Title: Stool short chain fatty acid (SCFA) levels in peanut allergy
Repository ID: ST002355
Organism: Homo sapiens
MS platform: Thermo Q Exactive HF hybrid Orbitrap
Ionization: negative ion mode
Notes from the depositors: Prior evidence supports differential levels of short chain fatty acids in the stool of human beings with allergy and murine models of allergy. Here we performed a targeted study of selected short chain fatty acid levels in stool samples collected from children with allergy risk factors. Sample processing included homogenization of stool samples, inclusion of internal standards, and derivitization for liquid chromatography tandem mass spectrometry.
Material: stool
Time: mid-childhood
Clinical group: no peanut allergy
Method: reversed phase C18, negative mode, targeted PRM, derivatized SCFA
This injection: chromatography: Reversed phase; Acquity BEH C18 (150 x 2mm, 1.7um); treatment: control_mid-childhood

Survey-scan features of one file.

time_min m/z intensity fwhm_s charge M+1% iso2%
7.56 247.9239 2.0e4 66 - - -
7.56 208.0360 7.2e3 3 - - -
7.57 215.0096 2.2e4 5 - - -
7.57 322.1956 8.0e3 21 - - -
7.57 174.9960 2.3e4 10 - - -
7.57 196.0247 8.3e3 24 - - -
7.57 376.1680 6.9e3 2 - - -
7.57 367.0722 5.8e3 2 - - -
7.57 249.0299 5.1e3 8 - - -
7.58 410.8785 5.1e3 3 - - -
7.58 284.9323 5.7e3 29 - - -
7.58 166.0137 5.6e3 3 - - -
7.58 193.9263 5.1e3 32 - - -
7.59 396.1319 1.2e4 3 - - -
7.59 196.9465 9.0e3 37 - - -
7.59 209.8335 5.0e3 10 - - -
7.59 174.9141 2.4e4 7 - - -
7.59 180.9291 1.2e4 8 - - -
7.59 333.8956 5.5e3 13 - - -
7.59 237.9561 5.2e3 18 - - -
7.59 220.9127 5.0e3 15 - - -
7.60 222.9836 5.7e3 40 - - -
7.60 230.8999 6.1e3 29 - - -
7.60 166.9072 5.2e3 10 - - -
7.60 254.9418 4.8e3 4 - - -
7.61 235.8615 1.2e4 7 - - -
7.61 321.9429 8.7e3 65 - - -
7.61 350.8587 7.0e3 7 - - -
7.61 239.1229 5.7e3 38 - - -
7.61 248.8908 5.5e3 5 - - -
7.61 240.0449 4.9e3 2 - - -
7.61 207.9758 5.2e3 3 - - -
7.61 199.9393 5.1e3 12 - - -
7.62 273.9236 8.3e3 63 - - -
7.62 178.9935 4.9e3 8 - - -
7.62 345.8646 4.9e3 10 - - -
7.63 323.9386 6.0e3 37 - - -
7.63 261.8926 5.7e3 41 - - -
7.64 268.8688 5.4e3 18 - - -
7.64 363.8763 5.4e3 6 - - -
7.65 264.9096 5.9e3 30 - - -
7.65 242.8757 7.9e3 6 - - -
7.65 356.1105 5.2e3 2 - - -
7.66 233.9467 1.5e4 43 - - -
7.66 199.8990 8.9e3 1 - - -
7.66 310.1050 6.4e3 2 - - -
7.67 215.0096 2.5e4 1 - - -
7.67 170.8703 5.1e3 20 - - -
7.68 324.9430 6.1e3 64 - - -
7.68 267.8871 5.2e3 8 - - -
7.68 298.8877 5.1e3 9 - - -
7.68 186.9335 6.6e3 48 - - -
7.69 339.9121 8.7e3 9 - - -
7.69 199.8991 8.5e3 3 - - -
7.69 289.0933 7.6e3 16 - - -
7.69 215.8683 2.6e4 64 - - -
7.69 174.9150 2.0e4 2 - - -
7.69 235.8629 1.0e4 2 - - -
7.69 339.9097 8.2e3 28 - - -
7.70 245.1606 8.2e3 34 - - -
7.70 231.9555 6.2e3 30 - - -
7.71 367.0722 9.0e3 2 - - -
7.71 242.8744 5.9e3 3 - - -
7.71 421.8428 5.0e3 6 - - -
7.71 222.0519 1.1e4 4 - - -
7.71 187.8883 5.7e3 45 - - -
7.72 376.9044 1.0e4 65 - - -
7.72 171.0194 5.1e3 16 - - -
7.72 166.0138 5.2e3 6 - - -
7.73 322.0684 1.8e4 3 - - -
7.73 241.0389 9.7e3 3 - - -
7.73 220.9127 5.0e3 6 - - -
7.74 287.0448 1.6e4 2 - - -
7.74 294.9821 6.3e3 2 - - -
7.74 382.8619 5.9e3 21 - - -
7.74 185.0062 5.3e3 27 - - -
7.74 283.0687 1.1e4 4 - - -
7.74 223.0283 8.3e3 3 - - -
7.74 210.9291 5.5e3 4 - - -
7.74 376.1633 2.3e4 3 1 19 -
7.74 199.8991 8.9e3 3 - - -
7.74 256.0497 6.7e3 3 - - -
7.74 271.9022 5.3e3 17 - - -
7.75 196.9465 8.3e3 13 - - -
7.75 180.9304 7.7e3 3 - - -
7.75 300.9195 5.3e3 27 - - -
7.75 263.8896 5.0e3 29 - - -
7.75 403.1265 1.3e4 2 - - -
7.75 207.8365 1.2e4 23 - - -
7.76 193.0502 8.1e3 7 - - -
7.76 249.9050 6.2e3 8 - - -
7.76 364.8783 4.9e3 7 - - -
7.76 380.9234 4.9e3 35 - - -
7.77 434.1939 4.9e3 2 - - -
7.77 189.1128 1.1e4 26 - - -
7.77 235.8601 9.4e3 5 - - -
7.78 438.8745 7.8e3 65 - - -
7.78 400.9099 7.2e3 35 - - -
7.78 199.9393 6.0e3 14 - - -
7.78 174.9134 1.9e4 4 - - -
7.78 272.9545 6.6e3 12 - - -
7.78 207.9758 5.0e3 14 - - -
7.78 278.9713 5.0e3 7 - - -
7.79 228.9941 1.5e4 54 - - -
7.79 165.8937 1.2e4 28 - - -
7.79 242.8749 8.2e3 4 - - -
7.79 333.8954 5.3e3 9 - - -
7.79 343.8941 5.0e3 2 - - -
7.79 366.8879 5.0e3 10 - - -
7.79 361.8727 2.1e4 65 - - -
7.79 413.8897 1.2e4 27 - - -
7.79 272.0681 7.7e3 2 - - -
7.79 271.9247 7.4e3 40 - - -
7.79 290.9495 5.8e3 11 - - -
7.79 180.9120 5.5e3 19 - - -
7.79 165.9299 5.3e3 5 - - -
7.79 172.9291 4.9e3 6 - - -
7.80 204.9366 4.9e3 18 - - -
7.80 294.9851 8.8e3 3 - - -
7.80 358.8615 5.2e3 2 - - -
7.80 301.0309 5.2e3 5 - - -
7.81 235.9905 1.3e4 16 - - -
7.81 407.1215 1.1e4 3 - - -
7.81 182.9211 9.8e3 26 - - -
7.81 278.0785 6.1e3 3 - - -
7.81 338.1592 5.6e3 1 - - -
7.82 174.9966 2.4e4 10 - - -
7.82 284.0714 2.3e4 2 - - -
7.82 185.9683 9.2e3 3 - - -
7.82 329.8388 8.9e3 22 - - -
7.82 334.8810 5.4e3 15 - - -
7.82 276.9223 5.1e3 10 - - -
7.82 365.1782 9.8e3 2 - - -
7.82 267.8483 6.2e3 42 - - -
7.82 215.0096 2.0e4 1 - - -
7.82 171.0194 7.5e3 2 - - -
7.82 301.1761 5.3e3 2 - - -
7.83 294.9849 8.7e3 2 - - -
7.83 444.8917 5.4e3 15 - - -
7.83 156.9868 5.4e3 2 - - -
7.83 357.0977 5.0e3 2 - - -
7.83 321.1207 1.9e4 3 - - -
7.83 178.9935 5.6e3 4 - - -
7.84 367.1264 5.8e3 1 - - -
7.84 330.0504 5.8e3 3 - - -
7.84 357.0694 5.7e3 3 - - -
7.85 185.9156 8.7e3 21 - - -
7.85 202.1163 6.7e3 10 - - -
7.85 199.8991 9.3e3 6 - - -
7.85 324.8591 6.8e3 16 - - -
7.85 290.8738 6.6e3 8 - - -
7.85 296.0891 5.6e3 3 - - -
7.85 270.9488 5.1e3 15 - - -
7.86 277.8770 9.8e3 64 - - -
7.86 198.9222 5.1e3 5 - - -
7.86 171.1021 1.6e4 27 - - -
7.86 366.9312 8.9e3 22 - - -
7.86 196.9465 8.7e3 6 - - -
7.86 283.9472 7.5e3 14 - - -
7.86 308.1449 5.6e3 2 - - -
7.86 294.0736 5.6e3 3 - - -
7.86 184.8891 5.1e3 4 - - -
7.87 216.9370 6.4e3 8 - - -
7.87 384.8755 5.4e3 24 - - -
7.87 313.0986 6.9e3 3 - - -
7.87 322.1241 6.9e3 4 - - -
7.87 183.9127 5.2e3 9 - - -
7.88 280.0942 2.5e4 3 - - -
7.88 343.0899 6.1e3 3 - - -
7.88 273.0634 2.0e4 3 - - -
7.88 296.1083 1.8e4 3 - - -
7.88 171.9464 8.7e3 35 - - -
7.89 250.1026 1.9e4 3 - - -
7.89 180.9292 1.1e4 9 - - -
7.89 201.9058 7.7e3 38 - - -
7.89 354.1504 6.9e3 3 - - -
7.89 300.9195 4.8e3 8 - - -
7.89 174.9143 2.4e4 7 - - -
7.89 235.8615 1.2e4 10 - - -
7.89 207.8774 5.5e3 17 - - -
7.89 420.8602 5.1e3 4 - - -
7.90 332.0529 6.6e3 2 - - -
7.90 298.8877 5.7e3 9 - - -
7.90 166.0138 5.7e3 10 - - -
7.90 247.0838 2.0e4 3 - - -
7.90 293.0896 1.7e4 2 - - -
7.90 310.0798 8.5e3 3 - - -
7.90 323.9008 6.0e3 63 - - -
7.91 242.8753 7.9e3 11 - - -
7.91 322.9983 5.2e3 2 - - -
7.91 296.8906 8.6e3 16 - - -
7.91 339.9121 8.3e3 7 - - -
7.91 444.8917 5.2e3 7 - - -
7.91 261.9200 4.9e3 7 - - -
7.92 215.0097 2.6e4 3 - - -
7.92 469.9136 7.7e3 64 - - -
7.92 171.0194 6.2e3 9 - - -
7.92 321.0666 9.0e3 3 - - -
7.92 350.0131 6.5e3 11 - - -
7.93 182.8995 9.4e3 45 - - -
7.93 159.1019 8.4e3 14 - - -
7.93 201.0150 5.0e3 3 - - -
7.93 301.9185 2.2e4 67 - - -
7.93 223.0950 1.1e4 10 - - -
7.93 199.8990 9.0e3 4 - - -
7.93 207.9185 8.4e3 16 - - -
7.93 160.8413 4.9e3 3 - - -
7.94 173.9958 2.2e4 4 - - -
7.94 266.9480 1.4e4 3 - - -
7.94 277.9145 1.2e4 56 - - -
7.94 206.0068 1.2e4 4 - - -
7.94 322.0684 1.0e4 2 - - -
7.94 175.9927 6.5e3 3 - - -
7.94 272.9545 5.1e3 6 - - -
7.94 223.0915 1.6e4 4 - - -
7.94 184.0245 1.2e4 4 - - -
7.94 229.0717 6.6e3 6 - - -
7.94 268.8688 5.5e3 11 - - -
7.95 368.0740 9.1e3 2 - - -
7.95 338.0095 5.1e3 3 - - -
7.95 328.9475 5.0e3 3 - - -
7.95 196.9466 8.0e3 5 - - -
7.96 220.0726 1.1e4 4 - - -
7.96 182.9211 7.8e3 9 - - -
7.96 252.9036 2.8e4 70 - - -
7.96 181.0158 1.2e4 9 - - -
7.96 320.8913 1.2e4 66 - - -
7.96 314.8744 1.2e4 40 - - -
7.96 243.0109 7.1e3 8 - - -
7.96 339.9105 7.0e3 15 - - -
7.96 354.8959 5.7e3 1 - - -
7.96 366.8880 5.5e3 8 - - -
7.96 468.8972 5.5e3 3 - - -
7.96 249.0305 5.3e3 24 - - -
7.96 214.9484 5.2e3 24 - - -
7.97 174.9966 2.4e4 12 - - -
7.97 235.9904 1.3e4 9 - - -
7.97 342.8732 5.1e3 2 - - -
7.97 212.9107 5.0e3 4 - - -
7.97 216.9665 4.9e3 3 - - -
7.97 199.8989 9.5e3 2 - - -
7.97 382.9119 5.2e3 7 - - -
7.97 213.0151 4.9e3 2 - - -
7.98 185.0813 1.4e4 8 - - -
7.98 421.8427 5.0e3 5 - - -
7.98 180.9120 4.9e3 5 - - -
7.98 297.1533 9.1e3 11 - - -
7.98 239.1289 5.1e3 15 - - -
7.99 163.8967 3.0e4 43 - - -
7.99 277.1845 1.9e4 24 - - -
7.99 174.9258 8.5e3 10 - - -
7.99 157.0862 5.2e3 10 - - -
7.99 411.8553 5.0e3 7 - - -
7.99 339.2003 6.8e3 18 - - -
8.00 190.9468 1.4e4 36 - - -
8.00 219.9499 1.6e4 33 - - -
8.00 323.0792 1.5e4 2 - - -
8.00 321.9042 1.1e4 34 - - -
8.00 272.9445 5.9e3 34 - - -
8.00 290.8738 5.2e3 6 - - -
8.00 444.1282 1.3e4 3 - - -
8.00 189.9207 1.2e4 27 - - -
8.00 230.8870 8.2e3 15 - - -
8.01 160.9347 1.1e4 19 - - -
8.01 360.1208 9.7e3 2 - - -
8.01 325.9068 6.6e3 4 - - -
8.01 159.8931 5.2e3 9 - - -
8.01 180.8125 5.2e3 2 - - -
8.01 229.1321 2.9e4 3 - - -
8.01 327.8973 7.4e3 8 - - -
8.01 248.0678 6.3e3 2 - - -
8.01 209.9211 5.3e3 2 - - -
8.03 300.0993 2.4e4 3 - - -
8.03 259.9095 1.8e4 68 - - -
8.03 235.8623 1.4e4 3 - - -
8.03 368.1296 1.2e4 2 - - -
8.03 488.8948 1.1e4 4 - - -
8.04 436.0224 2.4e4 5 - - -
8.05 395.0205 2.4e4 2 - - -
8.05 323.0846 2.3e4 4 - - -
8.05 323.0014 1.8e4 10 - - -
8.06 264.0784 3.1e4 4 - - -
8.06 304.1448 2.8e4 3 - - -
8.06 209.1120 2.8e4 5 - - -
8.06 325.0039 2.5e4 6 - - -
8.06 332.0272 2.5e4 4 - - -
8.06 427.9889 1.7e4 5 - - -
8.06 159.0655 1.4e4 8 - - -
8.07 361.0827 3.1e4 4 - - -
8.07 298.9437 2.5e4 12 - - -
8.07 174.9140 2.5e4 6 - - -
8.07 289.1003 2.4e4 5 - - -
8.07 368.0349 2.0e4 3 - - -
8.07 261.8512 1.9e4 42 - - -
8.08 260.0778 2.9e4 3 - - -
8.08 317.0038 2.6e4 5 - - -
8.09 308.9165 2.5e4 5 - - -
8.10 162.8927 1.2e4 2 - - -
8.10 180.9293 1.2e4 2 - - -
8.10 154.9176 9.6e3 4 - - -
8.10 253.9553 2.4e4 4 - - -
8.10 368.1295 1.5e4 1 - - -
8.10 235.8614 1.2e4 2 - - -
8.10 181.9169 1.1e4 3 - - -
8.10 257.9191 1.0e4 3 - - -
8.10 196.9214 9.8e3 3 - - -
8.10 369.8615 8.5e3 3 - - -
8.11 194.0567 2.0e4 3 - - -
8.11 181.9314 1.8e4 5 - - -
8.11 265.8900 1.4e4 3 - - -
8.11 325.9066 7.0e3 2 - - -
8.11 215.8683 1.5e4 3 - - -
8.11 200.9329 9.6e3 3 - - -
8.11 202.9860 8.9e3 2 - - -
8.11 185.0063 5.2e3 2 - - -
8.12 190.9468 1.8e4 5 - - -
8.12 361.8727 1.6e4 5 - - -
8.12 217.8656 1.2e4 2 - - -
8.12 160.9347 1.2e4 2 - - -
8.12 375.8441 6.4e3 2 - - -
8.12 265.8512 5.9e3 1 - - -
8.12 164.0458 5.2e3 2 - - -
8.12 226.9177 1.5e4 4 - - -
8.12 280.0941 1.2e4 3 - - -
8.12 154.9897 1.1e4 2 - - -
8.12 241.8825 1.1e4 2 - - -
8.12 339.2003 7.5e3 3 - - -
8.12 207.8366 7.4e3 2 - - -
8.12 239.1227 6.2e3 1 - - -
8.12 160.8919 6.2e3 2 - - -
8.12 382.1012 6.2e3 1 - - -
8.12 273.9237 5.6e3 1 - - -
8.12 256.9554 2.3e4 5 - - -
8.12 244.9854 1.8e4 4 - - -
8.12 436.8776 1.6e4 4 - - -
8.12 420.8419 1.6e4 5 - - -
8.12 182.9880 1.3e4 3 - - -
8.12 159.9786 1.2e4 3 - - -
8.12 365.1107 1.1e4 2 - - -
8.12 165.8937 1.1e4 2 - - -
8.12 325.9014 9.4e3 3 - - -
8.12 388.8743 8.8e3 3 - - -
8.12 292.1284 8.4e3 3 - - -
8.12 417.9256 6.5e3 1 - - -
8.12 209.9210 5.9e3 1 - - -
8.12 192.9321 5.3e3 2 - - -
8.13 215.0095 2.0e4 3 - - -
8.13 319.1050 1.7e4 2 - - -
8.13 233.9467 1.3e4 2 - - -
8.13 176.8167 1.3e4 3 - - -
8.13 311.1690 1.0e4 3 - - -
8.13 462.8795 9.8e3 2 - - -
8.13 414.8904 9.3e3 2 - - -
8.13 219.9311 6.0e3 2 - - -
8.13 166.9259 5.5e3 2 - - -
8.13 366.8878 4.8e3 1 - - -
8.13 362.8758 2.0e4 6 - - -
8.13 297.9009 1.7e4 4 - - -
8.13 407.8729 7.0e3 2 - - -
8.13 243.0113 6.9e3 2 - - -
8.14 219.9502 1.8e4 4 - - -
8.14 395.9089 1.8e4 4 - - -
8.14 228.1255 1.5e4 2 - - -
8.14 255.9508 1.4e4 3 - - -
8.14 437.8491 1.3e4 3 - - -
8.14 189.9206 1.0e4 2 - - -
8.14 199.8993 9.5e3 1 - - -
8.14 191.9315 9.3e3 2 - - -
8.14 202.9606 8.2e3 2 - - -
8.14 155.0305 7.6e3 2 - - -
8.14 207.8786 5.4e3 2 - - -
8.15 182.9210 9.9e3 3 - - -
8.15 490.1997 2.0e4 3 - - -
8.15 401.9260 1.3e4 5 - - -
8.16 248.9001 2.2e4 2 - - -
8.16 290.1075 2.1e4 4 - - -
8.16 254.0604 1.9e4 2 - - -
8.16 259.9095 1.7e4 5 - - -
8.16 314.9242 1.5e4 2 - - -
8.16 459.1585 3.0e4 4 - - -
8.16 154.9954 2.8e4 6 - - -
8.16 323.0845 2.7e4 1 - - -
8.16 349.9724 2.5e4 6 - - -
8.17 182.9768 2.9e4 7 - - -
8.17 174.9144 2.6e4 7 - - -
8.17 436.0222 2.4e4 5 - - -
8.17 364.1348 2.3e4 1 - - -
8.17 317.0039 1.9e4 2 - - -
8.17 334.9118 1.6e4 3 - - -
8.17 332.0271 1.5e4 3 - - -
8.17 311.9348 3.0e4 21 - - -
8.17 366.0355 2.6e4 2 - - -
8.17 254.9170 2.2e4 5 - - -
8.17 355.0657 2.2e4 6 - - -
8.17 289.1002 2.9e4 5 - - -
8.17 244.9476 2.9e4 3 - - -
8.17 351.9695 2.2e4 5 - - -
8.17 368.0348 2.1e4 4 - - -
8.17 209.1119 1.7e4 5 - - -
8.18 361.9984 2.5e4 5 - - -
